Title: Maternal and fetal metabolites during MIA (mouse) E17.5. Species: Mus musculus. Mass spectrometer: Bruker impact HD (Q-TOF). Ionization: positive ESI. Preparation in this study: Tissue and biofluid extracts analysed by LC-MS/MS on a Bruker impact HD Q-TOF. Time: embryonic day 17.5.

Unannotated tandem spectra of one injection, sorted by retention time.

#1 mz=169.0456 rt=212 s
82.026 7
85.052 11
89.059 8
93.033 11
128.985 5
143.994 9
145.946 9
146.994 23
148.016 11
149.961 8
151.093 6
151.114 13
169.047 100

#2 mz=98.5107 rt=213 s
77.997 24
87.001 100
96.009 61

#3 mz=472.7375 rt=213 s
121.090 6
129.065 7
129.098 13
132.098 8
155.080 7
156.995 5
157.097 14
159.069 6
185.090 8
195.112 6
200.135 7
211.080 5
211.107 9
239.988 5
241.083 6
270.196 7
283.139 10
311.126 5
323.098 6
337.082 6
343.163 5
383.051 5
398.489 7
400.154 5
426.116 7
428.156 5
465.717 5
472.738 100

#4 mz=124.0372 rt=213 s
80.044 4
81.050 3
90.950 5
99.944 4
100.005 5
106.006 3
111.015 5
113.960 13
114.964 4
124.038 100

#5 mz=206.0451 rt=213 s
76.023 7
86.007 12
102.051 7
102.972 11
109.028 9
121.025 12
132.010 100
133.010 17
133.076 8
136.073 10
140.967 9
145.008 9
150.141 10
150.959 14
160.042 96
161.044 15
162.050 9
162.981 8
165.009 16
174.007 9
175.017 11
181.990 9
183.024 19
187.123 11
188.069 21
189.010 10
193.058 12
206.046 94

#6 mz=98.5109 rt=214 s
77.002 20
87.003 100
96.009 14

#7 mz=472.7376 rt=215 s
86.095 3
102.055 3
129.101 6
132.099 3
143.118 3
157.096 7
185.088 4
186.086 4
187.085 3
187.112 2
199.118 5
200.140 4
243.141 2
255.140 2
257.127 2
271.123 2
283.140 4
382.149 2
388.211 2
395.362 2
399.201 3
407.186 2
429.213 3
451.710 3
464.216 2
470.218 4
470.756 2
472.737 100

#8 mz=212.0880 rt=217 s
85.065 6
93.068 10
113.020 8
132.932 9
143.992 8
148.041 14
150.936 8
151.076 11
158.995 8
169.100 10
189.977 12
195.124 9
212.089 100

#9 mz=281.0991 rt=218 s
83.089 13
84.076 12
98.974 8
120.065 11
136.060 100
137.061 9
144.105 11
149.023 18
149.075 12
154.976 10
158.994 9
159.028 10
162.041 29
164.982 10
166.091 14
197.153 14
206.154 10
215.055 8
221.935 12
233.986 8
253.151 12
258.032 13
259.043 11
259.119 9
260.895 10
265.108 11
279.195 14
281.096 75

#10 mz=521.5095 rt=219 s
129.102 33
130.106 18
139.082 19
152.066 17
166.091 18
171.105 15
195.044 18
213.124 18
300.107 18
319.128 18
351.116 18
355.153 15
395.479 25
401.189 28
401.746 16
444.185 25
444.216 18
454.034 18
467.473 20
482.526 17
483.991 17
487.930 15
498.493 81
499.004 29
507.502 100
507.994 18
519.257 29
519.578 18

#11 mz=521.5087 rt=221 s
84.079 23
86.095 19
126.056 22
129.100 52
130.051 23
157.099 23
169.104 23
171.078 27
177.086 21
183.147 26
185.091 17
185.126 18
288.156 18
381.472 22
386.224 20
390.133 20
489.520 21
498.495 100
499.004 33
507.491 71
507.985 21
510.392 19
517.776 20
518.279 27
518.770 42
519.002 25
519.238 45
519.281 25

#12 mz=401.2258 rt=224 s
84.042 9
84.079 9
87.106 7
97.072 6
114.051 14
116.067 9
129.060 7
129.100 43
154.047 6
156.103 6
157.135 10
201.122 10
203.100 10
215.139 12
229.113 6
239.115 7
241.016 6
242.190 10
245.082 7
298.174 6
363.950 7
364.439 10
387.883 10
392.231 7
394.465 8
396.884 8
397.736 6
401.230 100

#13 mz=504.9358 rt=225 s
84.078 34
85.028 19
86.095 45
120.024 16
120.082 23
125.072 31
126.054 18
129.101 18
147.072 18
155.080 22
212.101 18
221.125 22
243.138 33
259.092 18
291.133 15
313.185 17
340.204 16
379.216 27
425.292 20
438.847 21
494.265 23
498.921 16
499.263 28
499.605 23
499.926 16
502.271 33
502.873 17
504.932 100

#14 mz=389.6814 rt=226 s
86.094 15
104.052 49
105.046 12
130.046 12
133.059 16
136.075 21
164.119 12
167.089 13
185.102 19
192.023 13
197.155 14
206.048 14
253.186 14
254.157 27
259.100 14
259.141 19
263.103 14
297.097 12
317.118 19
318.150 12
328.112 15
355.169 14
368.953 19
370.117 12
373.697 12
375.151 12
385.756 15
389.682 100

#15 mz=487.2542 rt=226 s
86.095 13
110.071 5
129.097 12
130.052 6
146.062 13
155.082 7
159.111 5
173.093 8
187.103 11
194.078 5
203.099 6
217.083 5
229.110 5
240.132 13
308.086 7
363.148 5
377.191 6
408.689 6
420.217 5
436.911 7
446.846 6
452.835 7
467.211 7
477.451 8
484.209 7
484.708 6
485.717 6
487.252 100

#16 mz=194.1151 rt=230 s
113.100 6
128.984 5
131.000 11
135.040 26
136.084 9
146.031 17
153.978 11
167.026 13
172.984 34
176.951 6
180.909 14
189.037 9
194.115 100

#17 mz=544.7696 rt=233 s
86.093 15
200.130 7
258.148 10
347.658 7
371.108 8
373.168 19
395.481 13
427.231 11
451.492 11
454.939 11
458.253 10
466.223 9
481.853 7
486.251 10
489.481 12
498.497 51
498.996 24
507.497 58
508.000 9
508.501 9
519.013 10
538.109 8
540.564 9
541.565 14
542.782 9
542.821 14
543.219 11
544.769 100

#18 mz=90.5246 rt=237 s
86.981 6
87.004 100
87.098 7
88.004 9
88.024 9

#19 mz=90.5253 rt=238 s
77.998 21
79.019 43
87.004 100
88.022 13
88.035 11

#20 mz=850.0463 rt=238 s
87.097 6
224.922 6
244.088 6
304.134 6
327.065 6
373.207 9
374.209 6
388.159 8
450.065 6
454.241 6
502.249 6
504.713 6
655.962 8
675.986 7
695.862 8
697.371 6
719.654 6
738.374 8
808.002 100
809.007 19
823.383 6
844.127 6
846.388 22
846.863 7
847.371 9
848.373 10
848.430 15
850.051 45

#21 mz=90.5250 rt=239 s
77.998 45
82.995 25
87.003 100
88.001 10
88.023 51

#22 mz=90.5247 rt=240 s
77.998 67
79.017 21
79.033 18
82.992 13
87.002 100
88.022 32

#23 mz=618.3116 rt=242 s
86.094 20
120.081 20
127.086 24
129.100 43
130.048 19
133.058 16
155.056 17
155.079 40
172.108 29
173.125 13
198.115 14
201.122 25
254.145 17
290.894 20
478.733 13
481.185 16
500.769 15
508.745 21
514.785 22
516.184 16
571.064 18
577.240 17
594.985 14
615.313 24
616.020 15
616.303 22
616.804 20
618.310 100

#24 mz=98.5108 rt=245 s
77.997 38
87.001 100
90.948 28
92.000 28
96.008 60

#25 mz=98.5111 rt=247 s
75.016 23
77.998 56
87.003 100
89.112 16
90.946 17
96.010 16

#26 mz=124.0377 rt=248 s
80.045 3
94.122 2
96.043 4
99.950 5
113.963 15
124.037 100

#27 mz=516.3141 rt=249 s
86.097 11
129.100 19
133.097 8
136.063 12
141.100 9
155.077 8
199.109 7
209.087 8
211.134 8
213.131 9
215.142 12
240.132 13
263.057 9
292.164 7
296.146 8
368.145 7
372.185 12
403.034 7
417.244 28
418.249 9
470.265 7
476.241 7
507.962 8
509.012 8
513.295 7
513.748 14
514.272 7
516.313 100

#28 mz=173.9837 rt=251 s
76.040 97
89.015 69
99.080 80
114.956 51
130.009 69
130.956 69
131.927 31
132.953 54
133.924 54
135.090 57
149.002 100
149.931 57
149.994 46
150.013 40
150.950 46
155.974 86
157.107 69
169.947 57
173.985 74

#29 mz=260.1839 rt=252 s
98.974 44
113.058 26
116.012 34
119.044 35
128.119 53
131.951 39
139.111 32
140.001 21
154.933 40
154.999 26
158.989 27
174.986 26
177.004 82
177.910 55
180.048 53
186.928 48
190.131 21
195.020 100
197.099 31
198.935 29
199.099 39
233.096 77
235.121 32
236.948 39
238.057 47
242.994 40

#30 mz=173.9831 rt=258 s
81.883 37
98.984 29
103.984 28
127.037 39
128.000 24
131.928 73
131.998 31
132.955 46
138.994 30
140.995 32
142.956 52
149.941 100
150.005 23
150.967 21
155.969 24
168.019 20
168.981 30
173.986 48

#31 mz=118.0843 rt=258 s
97.006 5
98.978 9
100.072 5
107.050 11
118.086 100

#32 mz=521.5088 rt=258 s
89.057 78
116.073 24
129.104 36
133.059 29
133.088 56
175.072 19
185.095 27
187.072 23
195.075 21
251.843 26
255.114 26
310.165 26
318.104 19
326.139 20
339.988 21
389.223 28
456.725 22
476.240 19
477.196 21
489.498 19
498.490 100
498.996 22
502.956 19
503.301 81
504.317 35
506.266 22
507.499 87
519.234 27

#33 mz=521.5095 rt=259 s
84.078 21
86.096 21
133.064 22
133.083 29
159.075 23
217.119 20
387.194 33
405.707 24
423.034 21
442.489 44
450.218 20
456.735 21
478.216 22
479.762 20
498.489 100
498.990 38
503.309 51
504.301 32
507.251 21
507.493 88
507.997 20
511.295 25
511.934 21
518.221 25
518.280 19
519.065 23
519.444 22
519.789 23

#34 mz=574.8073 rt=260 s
76.040 9
104.053 14
110.072 18
129.104 17
176.087 14
186.115 11
217.135 38
230.111 10
241.164 9
259.093 12
284.122 13
308.106 11
364.971 9
422.247 11
454.235 10
468.238 10
493.226 12
503.967 9
534.291 13
542.538 11
552.229 11
564.514 13
570.277 11
571.799 23
572.269 21
572.321 9
573.264 11
574.811 100

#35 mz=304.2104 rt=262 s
85.026 39
115.052 6
145.052 7
179.044 7
184.943 13
189.005 10
192.035 9
197.079 7
200.108 7
214.041 4
222.014 7
227.130 11
230.075 5
246.009 8
247.070 9
258.092 9
260.015 4
262.917 7
264.774 11
268.133 8
280.047 5
284.038 6
285.125 5
287.174 6
287.202 6
304.208 100

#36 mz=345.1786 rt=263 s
85.008 9
86.058 11
140.070 9
170.098 13
183.135 9
184.007 9
211.089 14
211.120 12
212.104 17
226.124 11
236.104 9
239.118 18
240.101 37
241.100 9
250.067 9
254.122 20
258.111 10
264.097 10
268.074 10
274.169 10
287.098 9
300.137 12
309.012 12
310.146 53
316.125 9
343.165 18
343.652 13
345.181 100

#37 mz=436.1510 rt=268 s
84.081 20
129.103 12
137.066 16
165.973 13
168.076 14
199.074 13
226.085 18
242.102 16
250.074 12
255.113 38
256.117 12
258.095 14
264.116 14
281.140 14
283.126 17
285.123 32
297.122 38
312.143 12
321.684 14
340.200 15
344.143 12
347.108 44
348.114 12
384.685 12
418.141 21
433.836 12
434.199 15
436.154 100

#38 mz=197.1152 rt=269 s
129.977 7
132.958 20
133.102 11
147.109 7
150.956 7
151.059 5
151.976 7
154.966 8
155.950 13
155.973 100
165.903 10
167.108 6
173.983 50
176.040 9
179.107 30
180.110 7
180.936 4
191.971 8
197.117 51

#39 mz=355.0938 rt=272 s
121.060 8
122.027 6
129.070 7
132.006 7
143.079 11
146.057 20
147.060 9
174.027 10
174.054 100
186.019 7
192.063 28
203.005 7
208.959 9
211.954 11
222.058 7
248.960 10
254.169 8
262.037 7
269.034 7
294.129 7
295.074 11
303.036 9
308.072 8
311.098 7
312.206 12
332.952 7
337.080 9
352.718 7

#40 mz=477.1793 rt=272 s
84.045 5
170.088 5
175.072 5
180.067 5
248.111 5
269.047 5
271.139 10
282.161 5
285.168 5
287.128 5
299.135 100
300.143 49
301.108 6
301.143 5
347.182 6
372.068 6
397.128 5
398.180 5
403.902 5
426.847 5
440.914 6
453.202 5
468.206 8
470.227 6
474.175 6
474.245 6
475.162 11
475.533 7

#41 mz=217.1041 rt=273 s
98.975 6
112.985 8
124.003 8
143.951 6
150.954 11
157.978 7
164.971 14
170.024 11
173.981 8
174.951 13
174.982 9
175.937 15
176.931 7
176.992 9
196.949 11
210.986 18
217.103 100

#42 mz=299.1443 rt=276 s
84.042 44
86.094 50
128.978 56
129.058 67
135.082 72
136.930 50
144.033 63
147.063 44
165.075 100
176.992 44
183.095 52
185.115 57
189.998 56
196.099 56
198.107 54
211.043 56
211.069 56
212.132 52
225.103 80
226.147 48
228.033 52
229.176 67
247.729 69
255.112 74
256.103 48
257.243 80
276.986 48
282.144 48

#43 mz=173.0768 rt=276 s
90.946 7
130.060 10
131.926 21
132.006 9
132.958 7
132.972 8
138.025 16
148.999 4
149.007 9
149.936 15
150.013 18
150.994 6
155.960 6
159.960 6
161.061 9
167.011 4
167.034 7
173.075 100

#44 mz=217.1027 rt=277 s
98.976 7
120.080 10
123.083 11
130.992 7
132.956 19
142.956 6
151.932 12
155.966 19
158.980 13
170.990 11
173.040 12
174.963 21
174.982 7
181.034 12
181.121 11
186.929 12
193.055 9
194.922 8
195.022 6
204.121 9
211.988 7
217.104 100

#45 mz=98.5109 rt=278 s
76.997 26
77.997 37
87.003 100

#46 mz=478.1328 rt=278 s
136.071 5
152.888 4
172.108 4
198.112 4
212.128 7
225.095 5
239.121 6
256.096 11
257.100 7
284.088 4
299.137 100
300.143 23
302.100 35
303.097 5
376.743 4
475.728 7
478.130 17

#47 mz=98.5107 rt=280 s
77.000 33
77.995 42
79.001 33
87.002 100
87.042 12
96.009 34

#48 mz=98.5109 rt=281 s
77.003 42
77.999 100
82.062 58
87.001 85

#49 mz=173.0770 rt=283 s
97.988 8
118.982 5
130.990 10
131.928 18
132.958 11
145.022 11
147.032 11
149.939 7
149.958 9
150.017 14
159.947 9
160.094 8
167.011 10
173.080 100

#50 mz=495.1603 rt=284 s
86.096 17
129.104 18
133.060 13
157.096 16
199.105 12
215.089 15
228.104 17
256.101 31
283.143 17
284.087 86
299.130 33
301.119 100
326.039 13
337.257 16
395.169 19
416.090 17
442.116 23
446.865 14
459.143 46
460.137 30
465.763 14
475.171 24
478.126 38
479.149 17
489.190 22
492.872 22
493.275 18
495.159 14

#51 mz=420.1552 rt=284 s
82.927 15
86.098 23
133.065 15
139.015 16
147.038 21
148.047 15
166.934 15
173.057 14
185.101 16
214.010 18
224.091 14
225.104 30
227.171 14
243.099 35
253.113 14
260.136 16
267.098 16
292.128 16
299.134 100
300.141 26
301.127 20
303.302 17
308.097 25
309.103 16
380.029 14
383.098 26
418.169 15
418.285 19
